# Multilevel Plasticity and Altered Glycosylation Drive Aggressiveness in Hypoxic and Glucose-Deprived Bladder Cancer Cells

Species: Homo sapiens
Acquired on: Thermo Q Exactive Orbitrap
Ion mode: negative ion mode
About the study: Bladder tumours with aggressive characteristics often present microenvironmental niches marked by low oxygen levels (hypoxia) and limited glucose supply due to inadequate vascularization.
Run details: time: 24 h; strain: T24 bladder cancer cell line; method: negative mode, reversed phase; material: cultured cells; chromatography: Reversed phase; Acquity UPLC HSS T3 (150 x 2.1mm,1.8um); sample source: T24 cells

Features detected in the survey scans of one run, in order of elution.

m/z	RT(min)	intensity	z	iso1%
128.996	14.02	1.6e5	-	-
124.034	14.02	5.0e4	-	-
194.856	14.02	4.4e4	-	-
131.990	14.02	4.2e4	-	-
113.023	14.02	4.1e4	-	-
748.571	14.04	4.6e4	-	-
145.963	14.04	4.2e4	-	-
135.044	14.06	5.0e4	-	-
461.763	14.06	3.8e4	-	-
146.018	14.08	5.4e4	-	-
199.850	14.08	4.2e4	-	-
156.030	14.08	4.0e4	-	-
185.058	14.08	3.7e4	-	-
887.565	14.11	2.1e5	-	-
848.588	14.11	7.6e4	-	-
146.005	14.11	6.9e4	-	-
156.991	14.11	6.9e4	-	-
603.326	14.11	5.0e4	-	-
209.969	14.11	4.6e4	-	-
168.989	14.11	3.9e4	-	-
158.047	14.11	3.8e4	-	-
621.439	14.13	9.4e4	-	-
725.515	14.13	7.2e4	-	-
368.243	14.13	5.0e4	-	-
116.025	14.13	4.7e4	-	-
344.958	14.13	4.5e4	-	-
119.024	14.13	4.1e4	-	-
171.066	14.13	3.6e4	-	-
194.906	14.15	5.0e4	-	-
183.042	14.15	4.1e4	-	-
148.906	14.17	4.2e5	-	-
423.280	14.20	6.7e4	-	-
285.009	14.20	4.4e4	-	-
221.013	14.20	3.9e4	-	-
849.597	14.20	3.7e4	-	-
857.522	14.22	5.5e5	1	50
835.538	14.22	3.2e5	1	49
128.996	14.22	1.7e5	-	-
852.580	14.22	1.4e5	-	-
888.571	14.22	9.3e4	-	-
772.530	14.22	7.3e4	-	-
212.093	14.22	5.8e4	-	-
477.704	14.22	5.4e4	-	-
845.569	14.22	4.2e4	-	-
790.597	14.22	4.1e4	-	-
869.569	14.24	7.0e4	-	-
212.835	14.24	4.1e4	-	-
790.537	14.26	3.8e4	-	-
699.502	14.26	3.2e4	-	-
463.285	14.28	2.0e5	-	-
796.552	14.28	8.5e4	-	-
837.544	14.28	5.2e4	-	-
446.749	14.28	4.3e4	-	-
200.955	14.28	4.1e4	-	-
546.468	14.31	5.4e4	-	-
230.987	14.31	4.0e4	-	-
573.487	14.33	2.4e5	1	35
556.497	14.33	4.6e4	-	-
156.991	14.35	7.4e4	-	-
464.288	14.35	6.3e4	-	-
170.010	14.35	4.8e4	-	-
178.840	14.40	5.3e4	-	-
134.885	14.40	3.6e4	-	-
172.142	14.42	3.7e4	-	-
351.186	14.42	3.6e4	-	-
169.874	14.44	8.2e4	-	-
853.583	14.44	6.4e4	1	57
829.582	14.44	5.0e4	-	-
135.044	14.44	3.8e4	-	-
311.297	14.46	4.5e5	1	25
98.173	14.46	4.5e4	-	-
214.833	14.46	4.2e4	-	-
118.011	14.46	3.5e4	-	-
156.991	14.48	6.8e4	-	-
847.538	14.48	6.1e4	-	-
762.510	14.48	4.7e4	-	-
182.997	14.48	4.5e4	-	-
743.549	14.51	4.0e4	-	-
348.871	14.51	3.8e4	-	-
146.035	14.51	3.6e4	-	-
188.935	14.53	4.6e4	-	-
269.812	14.53	3.8e4	-	-
129.091	14.53	3.3e4	-	-
154.942	14.55	5.7e4	-	-
477.704	14.55	5.6e4	-	-
504.728	14.55	5.1e4	-	-
285.009	14.55	4.0e4	-	-
158.991	14.55	3.4e4	-	-
148.906	14.57	5.3e5	-	-
337.312	14.57	5.1e5	1	25
116.933	14.57	1.4e5	-	-
182.874	14.57	5.9e4	-	-
353.344	14.57	4.5e4	-	-
186.017	14.57	3.9e4	-	-
144.110	14.60	3.7e4	-	-
180.016	14.60	3.7e4	-	-
187.013	14.62	4.9e5	-	-
702.519	14.62	3.3e5	-	-
128.996	14.62	1.7e5	-	-
768.524	14.62	6.1e4	-	-
